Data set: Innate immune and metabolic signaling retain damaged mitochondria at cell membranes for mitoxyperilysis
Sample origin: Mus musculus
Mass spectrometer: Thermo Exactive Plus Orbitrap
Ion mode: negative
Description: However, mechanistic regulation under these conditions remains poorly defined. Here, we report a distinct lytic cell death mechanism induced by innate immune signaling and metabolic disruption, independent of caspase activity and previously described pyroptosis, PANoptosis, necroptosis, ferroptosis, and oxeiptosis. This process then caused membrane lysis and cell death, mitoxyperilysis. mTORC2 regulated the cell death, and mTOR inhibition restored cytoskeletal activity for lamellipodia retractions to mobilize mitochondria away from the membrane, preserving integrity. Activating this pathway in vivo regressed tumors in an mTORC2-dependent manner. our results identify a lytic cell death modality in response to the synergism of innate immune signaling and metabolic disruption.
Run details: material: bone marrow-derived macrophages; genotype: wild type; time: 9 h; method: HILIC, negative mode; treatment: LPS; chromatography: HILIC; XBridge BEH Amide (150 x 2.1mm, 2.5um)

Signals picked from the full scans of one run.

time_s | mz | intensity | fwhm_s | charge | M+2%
239 | 62.9848 | 2.9e5 | 15 | - | -
239 | 61.9826 | 6.6e4 | 27 | - | -
241 | 223.0282 | 1.0e6 | 10 | 1 | 7
241 | 240.0589 | 2.3e5 | 10 | - | -
241 | 224.0277 | 1.2e5 | 10 | - | -
241 | 275.0357 | 7.2e4 | 10 | - | -
241 | 158.8708 | 4.5e4 | 96 | - | -
243 | 239.1286 | 6.9e5 | 10 | 1 | -
243 | 195.1388 | 2.3e5 | 10 | 1 | -
243 | 298.9425 | 1.2e5 | 12 | - | -
243 | 169.0868 | 9.3e4 | 10 | - | -
243 | 165.0224 | 5.8e4 | 15 | - | -
243 | 125.0971 | 5.2e4 | 10 | - | -
246 | 437.2402 | 2.0e5 | 7 | - | -
246 | 301.1657 | 8.3e4 | 10 | - | -
246 | 61.9747 | 7.5e4 | 17 | - | -
246 | 361.1867 | 4.5e4 | 7 | - | -
248 | 61.9825 | 1.2e5 | 12 | - | -
248 | 221.1543 | 6.6e4 | 12 | - | -
248 | 61.9932 | 6.5e4 | 12 | - | -
251 | 193.0868 | 8.2e4 | 7 | - | -
251 | 61.9749 | 6.6e4 | 22 | - | -
256 | 126.9955 | 1.7e5 | 7 | - | -
256 | 61.9824 | 8.5e4 | 15 | - | -
256 | 62.0005 | 7.9e4 | 27 | - | -
258 | 320.1348 | 8.3e4 | 12 | - | -
261 | 317.1352 | 7.1e5 | 10 | - | -
261 | 161.9135 | 1.9e5 | 59 | - | -
261 | 213.0436 | 1.5e5 | 37 | - | -
261 | 61.9747 | 1.0e5 | 10 | - | -
261 | 62.0006 | 6.7e4 | 10 | - | -
263 | 180.0335 | 3.0e5 | 17 | - | -
263 | 281.0590 | 2.7e5 | 12 | 2 | -
263 | 168.9892 | 2.0e5 | 64 | - | -
263 | 231.9431 | 1.0e5 | 17 | - | -
263 | 212.9789 | 6.0e4 | 82 | - | -
263 | 127.8972 | 5.3e4 | 129 | - | -
263 | 150.9208 | 5.0e4 | 27 | - | -
266 | 62.9848 | 5.1e5 | 27 | - | -
266 | 62.0007 | 1.2e5 | 10 | - | -
266 | 61.9928 | 1.1e5 | 32 | - | -
266 | 153.9814 | 7.9e4 | 20 | - | -
266 | 61.9749 | 7.6e4 | 12 | - | -
266 | 132.8678 | 5.7e4 | 119 | - | -
266 | 290.0822 | 5.6e4 | 12 | 2 | -
266 | 61.9942 | 5.0e4 | 10 | - | -
266 | 61.9975 | 4.2e4 | 20 | - | -
266 | 62.0014 | 4.0e4 | 15 | - | -
268 | 353.0487 | 8.7e5 | 12 | 1 | 3
268 | 165.0226 | 3.1e5 | 12 | 1 | -
268 | 61.9947 | 5.7e4 | 15 | - | -
268 | 237.0352 | 4.8e4 | 7 | - | -
268 | 291.9892 | 4.0e4 | 7 | - | -
270 | 185.0277 | 7.6e5 | 10 | - | -
270 | 263.0227 | 5.3e5 | 10 | 1 | -
270 | 256.0282 | 4.4e5 | 10 | - | -
270 | 202.0542 | 3.4e5 | 10 | - | -
270 | 155.0019 | 3.1e5 | 12 | - | -
270 | 327.1632 | 7.4e4 | 10 | - | -
270 | 155.0348 | 6.5e4 | 10 | - | -
270 | 413.2001 | 5.0e4 | 15 | - | -
273 | 156.9964 | 2.1e5 | 10 | - | -
273 | 225.0618 | 2.0e5 | 12 | - | -
273 | 166.0404 | 1.5e5 | 12 | - | -
273 | 151.0070 | 9.7e4 | 10 | - | -
273 | 151.0400 | 8.6e4 | 12 | - | -
273 | 124.9715 | 6.7e4 | 37 | - | -
273 | 307.0277 | 6.7e4 | 10 | - | -
273 | 132.9697 | 6.0e4 | 7 | - | -
275 | 339.3268 | 8.7e5 | 10 | 1 | -
275 | 199.1703 | 7.0e5 | 13 | 1 | -
275 | 149.0608 | 6.6e5 | 10 | 1 | -
275 | 311.2953 | 4.8e5 | 13 | 1 | -
275 | 325.3110 | 3.4e5 | 10 | 1 | -
275 | 174.0230 | 2.3e5 | 10 | - | -
275 | 228.0698 | 2.1e5 | 10 | 1 | -
275 | 149.0095 | 1.9e5 | 12 | - | -
275 | 213.1859 | 1.8e5 | 27 | 1 | -
275 | 241.2170 | 1.6e5 | 12 | 1 | -
275 | 200.0022 | 1.4e5 | 10 | - | -
275 | 199.0166 | 1.0e5 | 15 | - | -
275 | 239.2014 | 8.3e4 | 17 | 1 | -
275 | 165.0193 | 6.9e4 | 15 | - | -
275 | 164.9863 | 6.5e4 | 10 | - | -
275 | 141.0169 | 5.3e4 | 10 | - | -
275 | 211.1702 | 4.7e4 | 10 | - | -
275 | 181.9951 | 4.6e4 | 10 | - | -
275 | 181.0175 | 4.0e4 | 12 | - | -
275 | 169.0506 | 4.0e4 | 15 | - | -
275 | 225.1858 | 3.9e4 | 10 | - | -
275 | 223.0280 | 3.8e4 | 12 | - | -
278 | 133.9918 | 7.6e5 | 13 | - | -
278 | 217.1080 | 4.6e5 | 13 | 1 | -
278 | 136.9914 | 4.4e5 | 13 | - | -
278 | 182.0459 | 3.9e5 | 13 | 1 | -
278 | 241.9961 | 3.6e5 | 17 | - | -
278 | 249.1527 | 2.9e5 | 10 | 1 | -
278 | 434.2368 | 1.8e5 | 10 | - | -
278 | 197.1546 | 1.4e5 | 13 | 1 | -
278 | 242.9943 | 1.1e5 | 22 | 2 | -
278 | 199.0280 | 9.6e4 | 10 | - | -
278 | 80.9649 | 8.2e4 | 10 | - | -
278 | 167.0019 | 7.2e4 | 13 | - | -
278 | 297.2794 | 6.7e4 | 15 | 1 | -
278 | 446.3306 | 6.6e4 | 10 | - | -
278 | 472.3462 | 6.5e4 | 10 | - | -
278 | 242.4976 | 5.0e4 | 20 | - | -
278 | 138.0560 | 4.1e4 | 13 | - | -
280 | 152.9863 | 1.0e6 | 15 | 1 | 4
280 | 473.2177 | 8.8e5 | 10 | 1 | 4
280 | 127.0400 | 1.1e5 | 13 | - | -
280 | 83.0500 | 8.2e4 | 13 | - | -
280 | 410.2368 | 7.6e4 | 10 | - | -
280 | 221.0668 | 6.5e4 | 10 | - | -
280 | 120.9600 | 4.6e4 | 13 | - | -
283 | 449.1734 | 6.3e5 | 13 | 1 | 26
283 | 197.0489 | 5.5e5 | 13 | 1 | 8
283 | 114.9362 | 5.4e5 | 55 | 1 | 48
283 | 281.2484 | 4.9e5 | 20 | 1 | -
283 | 697.4709 | 2.9e5 | 10 | 1 | 11
283 | 213.0768 | 2.2e5 | 12 | - | -
283 | 386.2369 | 1.6e5 | 12 | 1 | -
283 | 85.0292 | 1.2e5 | 35 | - | -
283 | 155.1441 | 1.1e5 | 10 | - | -
283 | 303.2326 | 1.0e5 | 17 | 1 | -
283 | 164.0176 | 7.7e4 | 10 | - | -
283 | 183.0331 | 6.6e4 | 15 | - | -
283 | 94.9904 | 5.4e4 | 10 | - | -
283 | 195.0661 | 4.6e4 | 15 | - | -
283 | 412.2526 | 4.4e4 | 13 | - | -
283 | 567.5362 | 4.2e4 | 15 | - | -
285 | 362.2369 | 8.8e5 | 12 | 1 | 3
285 | 269.2483 | 4.1e5 | 17 | 1 | -
285 | 360.2213 | 3.3e5 | 12 | 1 | -
285 | 138.0196 | 1.7e5 | 25 | - | -
285 | 197.0585 | 1.5e5 | 12 | - | -
285 | 215.9991 | 1.3e5 | 22 | 2 | -
285 | 669.4379 | 9.6e4 | 12 | 1 | -
285 | 173.0141 | 7.3e4 | 10 | - | -
285 | 374.2368 | 5.4e4 | 12 | - | -
285 | 135.0451 | 5.4e4 | 22 | - | -
285 | 139.9989 | 4.8e4 | 22 | - | -
285 | 265.0746 | 4.6e4 | 20 | - | -
285 | 175.0111 | 4.4e4 | 10 | - | -
285 | 169.0869 | 3.9e4 | 22 | - | -
285 | 393.2775 | 3.8e4 | 7 | - | -
288 | 140.9863 | 2.3e5 | 17 | - | -
288 | 129.0305 | 1.1e5 | 10 | - | -
288 | 233.0276 | 7.3e4 | 30 | 1 | -
290 | 137.0244 | 8.1e5 | 22 | 1 | 2
290 | 121.0295 | 5.2e5 | 15 | 1 | -
290 | 229.0386 | 3.8e5 | 12 | 1 | 4
290 | 334.2056 | 1.7e5 | 12 | 1 | -
290 | 193.0903 | 1.3e5 | 12 | - | -
290 | 215.0513 | 1.1e5 | 37 | - | -
290 | 539.5036 | 7.2e4 | 15 | 1 | -
290 | 287.1053 | 5.4e4 | 10 | - | -
290 | 208.0016 | 4.9e4 | 27 | 2 | -
290 | 327.2328 | 4.4e4 | 15 | 1 | -
290 | 243.1153 | 3.9e4 | 10 | - | -
290 | 247.1913 | 3.6e4 | 12 | - | -
293 | 146.9660 | 3.1e5 | 17 | - | -
293 | 253.2171 | 1.4e5 | 20 | 1 | -
293 | 185.0124 | 1.3e5 | 17 | - | -
293 | 112.9856 | 1.1e5 | 30 | - | -
293 | 511.4724 | 1.0e5 | 15 | 1 | -
293 | 182.9885 | 9.2e4 | 20 | - | -
293 | 200.0022 | 6.6e4 | 15 | - | -
293 | 325.1422 | 6.1e4 | 17 | 1 | 44
295 | 155.0463 | 4.8e5 | 10 | 1 | -
295 | 241.2171 | 2.1e5 | 17 | 1 | -
295 | 399.2153 | 4.6e4 | 20 | 1 | 48
295 | 112.9880 | 4.4e4 | 35 | - | -
295 | 119.9469 | 4.2e4 | 20 | - | -
295 | 267.1113 | 4.0e4 | 10 | - | -
300 | 351.0332 | 3.6e5 | 15 | 1 | 4
300 | 341.1371 | 3.2e5 | 10 | 1 | 31
300 | 341.1735 | 8.1e4 | 22 | 1 | 33
300 | 368.1561 | 4.7e4 | 15 | - | -
300 | 97.0658 | 4.0e4 | 20 | - | -
303 | 227.2016 | 8.0e5 | 15 | 1 | -
303 | 363.2022 | 5.0e4 | 10 | - | -
303 | 179.0746 | 3.9e4 | 15 | - | -
305 | 199.1703 | 6.2e5 | 14 | 1 | -
308 | 484.2393 | 1.3e5 | 7 | - | -
310 | 185.1546 | 1.1e6 | 12 | - | -
310 | 165.0226 | 2.6e5 | 15 | - | -
313 | 199.0975 | 1.0e6 | 16 | - | -
313 | 145.0506 | 8.6e5 | 9 | - | -
313 | 217.1079 | 8.1e5 | 9 | - | -
313 | 371.0594 | 7.7e5 | 9 | - | -
313 | 110.9757 | 7.7e5 | 11 | - | -
313 | 79.9569 | 7.6e5 | 7 | - | -
313 | 265.0747 | 6.3e5 | 9 | - | -
313 | 311.1680 | 6.3e5 | 9 | - | -
313 | 173.0817 | 6.0e5 | 16 | - | -
313 | 325.1842 | 5.7e5 | 9 | - | -
313 | 339.2000 | 4.5e5 | 9 | - | -
313 | 88.0038 | 4.2e5 | 14 | - | -
313 | 127.0765 | 3.4e5 | 9 | - | -
